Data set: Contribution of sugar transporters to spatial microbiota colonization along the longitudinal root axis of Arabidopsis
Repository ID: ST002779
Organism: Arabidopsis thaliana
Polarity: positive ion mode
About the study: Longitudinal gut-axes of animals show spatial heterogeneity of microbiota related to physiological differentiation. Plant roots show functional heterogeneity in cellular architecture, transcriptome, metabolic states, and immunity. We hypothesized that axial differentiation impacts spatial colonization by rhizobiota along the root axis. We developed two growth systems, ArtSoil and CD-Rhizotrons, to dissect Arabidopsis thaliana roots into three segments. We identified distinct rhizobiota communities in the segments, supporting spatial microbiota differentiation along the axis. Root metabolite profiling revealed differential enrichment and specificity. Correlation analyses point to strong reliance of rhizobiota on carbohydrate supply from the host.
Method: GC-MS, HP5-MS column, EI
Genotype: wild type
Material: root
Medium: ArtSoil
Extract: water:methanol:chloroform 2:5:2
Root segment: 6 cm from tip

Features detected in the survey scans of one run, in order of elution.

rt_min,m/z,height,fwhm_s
15.51,173.097,4.6e3,2
15.51,172.095,4.4e3,2
15.51,93.069,4.4e3,2
15.51,299.238,4.3e3,2
15.51,199.114,3.8e3,2
15.51,195.173,3.5e3,2
15.51,83.049,3.1e3,2
15.51,283.208,3.0e3,2
15.51,101.005,2.9e3,1
15.51,86.053,2.9e3,2
15.51,328.277,2.6e4,2
15.51,331.264,2.6e4,2
15.51,143.052,1.8e4,2
15.51,185.098,1.7e4,2
15.51,69.069,1.6e4,2
15.51,285.223,1.4e4,2
15.51,133.062,1.3e4,1
15.51,61.011,1.2e4,2
15.51,67.054,1.2e4,2
15.51,269.192,1.1e4,2
15.51,72.039,1.0e4,2
15.51,171.082,1.0e4,2
15.51,83.085,8.9e3,2
15.51,187.113,8.0e3,2
15.51,229.160,7.9e3,2
15.51,269.261,7.6e3,2
15.51,69.030,6.7e3,2
15.51,159.083,6.5e3,2
15.51,85.048,5.7e3,2
15.51,97.064,5.6e3,2
15.51,89.041,5.5e3,2
15.51,271.205,5.4e3,1
15.51,84.057,5.2e3,2
15.51,99.064,4.4e3,2
15.51,213.130,4.2e3,2
15.51,216.086,3.9e3,2
15.51,241.160,3.9e3,2
15.51,105.036,3.9e3,1
15.51,121.100,3.1e3,2
15.51,283.205,3.0e3,2
15.51,91.054,2.8e3,2
15.51,157.067,4.7e3,2
15.52,169.067,1.2e4,2
15.52,204.098,1.1e4,2
15.52,271.116,8.8e3,2
15.52,243.121,8.7e3,2
15.52,218.108,8.3e3,2
15.52,191.090,5.8e3,2
15.52,219.104,3.1e3,3
15.52,332.160,2.8e3,2
15.52,331.153,3.7e3,2
15.52,231.090,2.9e3,2
15.57,319.155,8.0e3,2
15.57,282.186,4.5e3,2
15.58,333.135,1.6e4,2
15.58,292.132,1.2e4,2
15.58,305.140,9.3e3,2
15.58,205.106,4.6e3,2
15.58,293.133,4.1e3,2
15.61,234.034,4.4e3,2
15.64,146.061,8.6e3,2
15.64,236.109,3.8e3,2
15.67,143.038,7.5e3,2
15.67,144.043,6.6e3,2
15.67,232.078,5.1e3,2
15.67,305.129,4.5e3,2
15.67,366.115,4.0e3,2
15.67,116.050,3.3e3,2
15.67,89.040,3.3e3,3
15.67,174.072,3.1e3,2
15.80,333.133,2.3e4,2
15.80,292.131,8.8e3,2
15.80,129.036,5.8e3,3
15.80,221.082,3.0e3,5
15.80,293.130,2.9e3,2
15.80,129.067,3.4e3,4
15.81,80.046,3.0e3,73
15.81,136.111,4.9e3,2
15.81,69.068,4.5e3,4
15.81,67.053,3.5e3,7
15.82,122.095,6.0e3,2
15.82,100.022,3.4e3,6
15.82,359.135,3.3e3,2
15.84,191.088,3.0e3,6
15.85,133.036,3.2e3,2
15.86,257.105,1.0e4,2
15.86,102.044,6.7e3,2
15.86,232.111,6.0e3,2
15.86,84.027,5.6e3,2
15.86,133.038,4.0e3,3
15.86,143.053,3.5e3,4
15.86,184.047,3.2e3,2
15.86,259.258,3.1e3,2
15.86,203.075,3.0e3,1
15.87,227.063,2.7e4,2
15.87,74.047,1.7e4,3
15.87,130.064,1.3e4,2
15.87,202.067,1.1e4,2
15.87,131.051,9.9e3,1
15.87,186.070,9.1e3,2
15.87,158.058,9.1e3,2
15.87,89.039,6.1e3,2
15.87,171.054,6.0e3,2
15.87,132.056,6.0e3,2
15.87,213.081,5.7e3,2
15.87,170.044,5.4e3,2
15.87,128.049,5.0e3,2
15.87,115.047,4.6e3,2
15.87,185.066,4.2e3,1
15.87,127.033,4.1e3,1
15.87,142.055,3.9e3,2
15.87,188.083,3.7e3,2
15.87,216.085,3.5e3,1
15.87,261.113,3.5e3,1
15.87,101.039,3.4e3,3
15.87,216.082,3.7e3,2
15.87,116.049,3.4e3,2
15.89,383.148,1.0e4,2
15.89,221.072,3.4e3,1
15.89,257.099,3.6e3,6
15.90,290.119,3.8e3,2
15.91,262.085,3.3e3,3
15.91,438.198,3.0e3,11
15.92,437.196,7.4e3,12
15.92,308.145,6.4e3,1
15.92,146.061,3.5e3,2
15.93,361.162,2.5e4,2
15.93,243.114,6.0e3,1
15.94,338.131,3.7e3,2
15.94,323.117,5.3e3,2
15.96,322.123,1.2e4,5
15.96,273.080,4.1e3,4
15.96,233.052,2.9e3,3
15.97,321.147,3.6e3,1
15.97,277.142,3.5e3,5
15.97,157.066,6.8e3,5
15.97,307.149,6.5e3,5
15.97,261.076,4.3e3,3
15.97,262.083,7.1e3,5
15.97,306.142,4.4e3,5
15.98,351.124,3.3e3,5
15.98,319.152,1.8e4,5
15.98,103.055,1.5e4,5
15.98,207.066,6.3e3,3
15.98,291.121,2.9e3,7
15.98,205.103,2.0e4,5
15.98,129.069,1.6e4,2
15.98,117.035,1.3e4,5
15.98,129.035,1.2e4,5
15.98,331.152,1.0e4,3
15.98,305.137,7.3e3,4
15.98,133.044,7.3e3,3
15.98,133.013,7.1e3,4
15.98,221.081,6.6e3,3
15.98,249.075,5.8e3,3
15.98,332.157,5.3e3,2
15.98,206.099,4.9e3,2
15.98,364.159,4.2e3,1
15.98,163.092,4.0e3,3
15.98,220.090,3.4e3,2
15.98,345.136,3.0e3,4
15.99,169.066,2.7e4,2
15.99,243.119,2.0e4,1
15.99,191.089,1.5e4,1
15.99,189.073,1.2e4,2
15.99,143.051,6.3e3,2
15.99,229.104,5.0e3,2
15.99,203.088,3.9e3,2
15.99,245.107,3.7e3,2
15.99,345.133,3.0e3,5
15.99,271.114,2.0e4,2
16.03,288.105,3.4e3,1
16.03,355.066,3.3e3,5
16.09,245.101,5.9e3,2
16.11,206.094,5.6e3,2
16.11,218.238,3.3e3,1
16.11,309.137,3.1e3,2
16.11,132.035,3.1e3,3
16.11,507.219,2.5e4,2
16.11,103.056,2.5e4,2
16.11,393.171,2.1e4,2
16.11,129.035,1.5e4,2
16.11,205.096,1.4e4,2
16.11,321.146,1.2e4,2
16.11,189.074,1.2e4,2
16.11,293.134,1.1e4,2
16.11,419.184,9.9e3,2
16.11,143.051,9.8e3,2
16.11,243.119,9.3e3,2
16.11,134.045,6.9e3,3
16.11,612.290,6.5e3,2
16.11,157.066,6.3e3,2
16.11,215.089,5.2e3,2
16.11,230.110,5.0e3,2
16.11,317.137,4.6e3,2
16.11,417.170,4.3e3,2
16.11,304.130,4.1e3,2
16.11,345.143,3.9e3,2
16.11,127.023,3.7e3,43
16.11,271.114,3.7e3,3
